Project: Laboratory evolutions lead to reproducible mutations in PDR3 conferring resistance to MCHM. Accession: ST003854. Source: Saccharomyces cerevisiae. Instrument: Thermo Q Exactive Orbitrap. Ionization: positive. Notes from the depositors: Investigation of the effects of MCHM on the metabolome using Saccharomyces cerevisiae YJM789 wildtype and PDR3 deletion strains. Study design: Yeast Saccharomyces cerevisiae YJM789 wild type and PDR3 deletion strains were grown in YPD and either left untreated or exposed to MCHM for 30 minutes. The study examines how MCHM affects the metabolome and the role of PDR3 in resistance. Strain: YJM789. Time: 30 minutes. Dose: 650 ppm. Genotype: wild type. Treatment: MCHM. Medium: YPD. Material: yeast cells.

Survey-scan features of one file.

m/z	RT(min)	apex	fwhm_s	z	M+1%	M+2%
183.092	1.13	3.2e5	13	-	-	-
230.114	1.13	3.1e5	3	-	-	-
65.014	1.13	1.5e5	47	-	-	-
305.137	1.13	1.4e5	15	-	-	-
207.018	1.13	1.4e5	21	-	-	-
409.183	1.13	1.4e5	18	-	-	-
487.361	1.13	1.3e5	48	-	-	-
369.225	1.13	1.1e5	10	-	-	-
433.241	1.13	1.0e5	6	-	-	-
321.131	1.13	9.8e4	5	-	-	-
152.057	1.15	5.1e5	5	-	-	-
230.077	1.15	2.7e5	3	-	-	-
323.091	1.15	2.0e5	6	-	-	-
175.955	1.15	2.0e5	21	-	-	-
393.223	1.15	1.7e5	3	-	-	-
711.392	1.15	1.4e5	9	-	-	-
131.163	1.15	1.2e5	13	-	-	-
70.066	1.16	7.1e5	5	-	-	-
227.010	1.16	3.1e5	21	-	-	-
91.505	1.16	2.8e5	14	-	-	-
202.082	1.16	2.8e5	5	-	-	-
469.204	1.16	2.4e5	10	-	-	-
148.061	1.16	2.3e5	30	-	-	-
117.103	1.16	1.5e5	18	-	-	-
523.324	1.16	1.4e5	14	-	-	-
114.017	1.16	1.4e5	3	-	-	-
277.085	1.17	3.3e5	5	-	-	-
280.091	1.17	2.6e5	3	-	-	-
527.247	1.17	2.3e5	4	-	-	-
248.088	1.17	2.2e5	3	-	-	-
140.986	1.17	1.6e5	16	-	-	-
148.043	1.17	1.2e5	11	-	-	-
228.232	1.17	1.1e5	6	-	-	-
132.003	1.17	9.7e4	13	-	-	-
270.316	1.17	9.7e4	27	-	-	-
264.108	1.19	9.6e5	4	-	-	-
314.085	1.19	8.1e5	5	1	13	-
244.093	1.19	7.7e5	7	-	-	-
336.067	1.19	3.2e5	6	-	-	-
256.082	1.19	2.9e5	5	-	-	-
276.119	1.19	2.4e5	3	-	-	-
83.071	1.19	2.2e5	14	-	-	-
359.156	1.19	2.2e5	3	-	-	-
238.071	1.19	1.9e5	5	-	-	-
388.394	1.19	1.4e5	57	-	-	-
302.196	1.19	1.2e5	4	-	-	-
103.070	1.19	1.2e5	21	-	-	-
158.191	1.19	1.1e5	14	-	-	-
246.243	1.19	1.0e5	17	-	-	-
112.518	1.19	1.0e5	6	-	-	-
262.180	1.19	8.8e4	13	-	-	-
176.128	1.20	2.1e5	9	-	-	-
272.259	1.20	1.4e5	7	-	-	-
200.238	1.20	1.2e5	14	-	-	-
165.983	1.20	1.0e5	5	-	-	-
358.368	1.20	9.8e4	11	-	-	-
338.342	1.20	9.0e4	6	-	-	-
403.232	1.20	7.7e4	7	-	-	-
284.170	1.20	7.2e4	3	-	-	-
185.984	1.21	1.9e6	18	-	-	-
175.087	1.21	1.1e6	10	1	9	-
138.078	1.21	2.3e5	21	-	-	-
222.098	1.21	1.4e5	5	-	-	-
445.193	1.21	1.2e5	3	-	-	-
384.115	1.23	1.4e6	3	-	-	-
138.055	1.23	7.0e5	12	-	-	-
201.984	1.23	2.3e5	6	-	-	-
83.071	1.23	2.0e5	11	-	-	-
385.272	1.23	8.9e4	7	-	-	-
83.083	1.23	8.6e4	6	-	-	-
90.977	1.24	3.9e5	15	-	-	-
106.951	1.24	2.1e5	14	-	-	-
117.139	1.24	1.9e5	19	-	-	-
583.309	1.24	1.8e5	4	-	-	-
128.144	1.24	1.7e5	14	-	-	-
233.079	1.24	1.6e5	14	-	-	-
141.091	1.24	1.1e5	9	-	-	-
369.189	1.24	9.8e4	8	-	-	-
126.067	1.24	7.8e4	5	-	-	-
118.066	1.25	1.5e6	6	1	12	-
93.071	1.25	9.0e5	6	-	-	-
279.171	1.25	5.7e5	7	1	14	-
216.098	1.25	5.1e5	3	-	-	-
110.522	1.25	4.4e5	9	-	-	-
150.078	1.25	4.2e5	5	-	-	-
76.040	1.25	4.1e5	23	-	-	-
89.507	1.25	3.9e5	15	-	-	-
162.092	1.25	3.5e5	6	-	-	-
252.109	1.25	2.6e5	3	-	-	-
357.240	1.25	2.5e5	17	-	-	-
77.039	1.25	2.3e5	7	-	-	-
404.256	1.25	1.9e5	6	-	-	-
75.094	1.25	1.3e5	10	-	-	-
116.144	1.25	1.3e5	14	-	-	-
144.957	1.25	1.2e5	12	-	-	-
111.092	1.25	1.2e5	11	-	-	-
340.262	1.27	5.1e5	35	-	-	-
494.324	1.27	3.0e5	4	-	-	-
456.369	1.27	1.5e5	4	-	-	-
114.074	1.27	1.4e5	9	-	-	-
